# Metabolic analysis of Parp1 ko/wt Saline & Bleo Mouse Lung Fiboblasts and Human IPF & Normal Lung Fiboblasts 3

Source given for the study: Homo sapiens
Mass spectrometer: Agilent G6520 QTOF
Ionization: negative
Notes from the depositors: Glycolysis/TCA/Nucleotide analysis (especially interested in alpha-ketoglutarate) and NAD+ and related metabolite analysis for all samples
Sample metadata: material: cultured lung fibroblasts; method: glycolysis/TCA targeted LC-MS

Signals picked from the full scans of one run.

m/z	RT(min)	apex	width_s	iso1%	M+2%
795.293	5.40	7.5e2	42	-	-
630.383	5.40	7.3e2	5	-	-
223.021	5.41	1.2e3	28	-	-
614.280	5.43	2.5e3	34	-	-
294.171	5.43	8.1e2	7	-	-
352.222	5.43	7.7e2	16	-	-
271.227	5.45	1.5e3	41	-	-
796.022	5.45	8.3e2	53	-	-
469.944	5.45	7.5e2	9	-	-
775.386	5.46	1.6e3	23	-	-
241.080	5.46	1.1e3	20	-	-
616.282	5.46	1.1e3	8	-	-
299.261	5.46	8.8e2	5	-	-
374.178	5.46	8.1e2	16	-	-
116.169	5.46	7.0e2	39	-	-
453.176	5.48	3.0e3	51	-	-
293.180	5.48	2.3e3	13	-	-
244.085	5.48	1.5e3	6	-	-
302.101	5.48	1.1e3	12	-	-
209.068	5.48	7.5e2	14	-	-
388.168	5.50	1.4e3	32	-	-
172.992	5.50	1.1e3	17	-	-
157.034	5.50	7.5e2	11	-	-
230.124	5.51	7.6e2	5	-	-
147.084	5.53	1.8e3	49	-	-
101.024	5.53	1.4e3	38	-	-
181.058	5.53	1.3e3	10	-	-
873.384	5.53	1.3e3	29	45	-
616.278	5.55	9.9e2	14	-	-
174.991	5.55	9.3e2	26	-	-
863.561	5.55	7.6e2	21	-	-
615.274	5.55	7.5e2	7	-	-
734.326	5.55	7.5e2	14	-	-
871.384	5.56	2.7e3	35	-	-
296.134	5.56	1.8e3	38	-	-
265.154	5.56	1.3e3	27	-	-
275.159	5.56	9.4e2	28	-	-
792.568	5.60	9.6e2	98	-	-
257.237	5.60	8.2e2	6	-	-
150.935	5.60	7.8e2	17	-	-
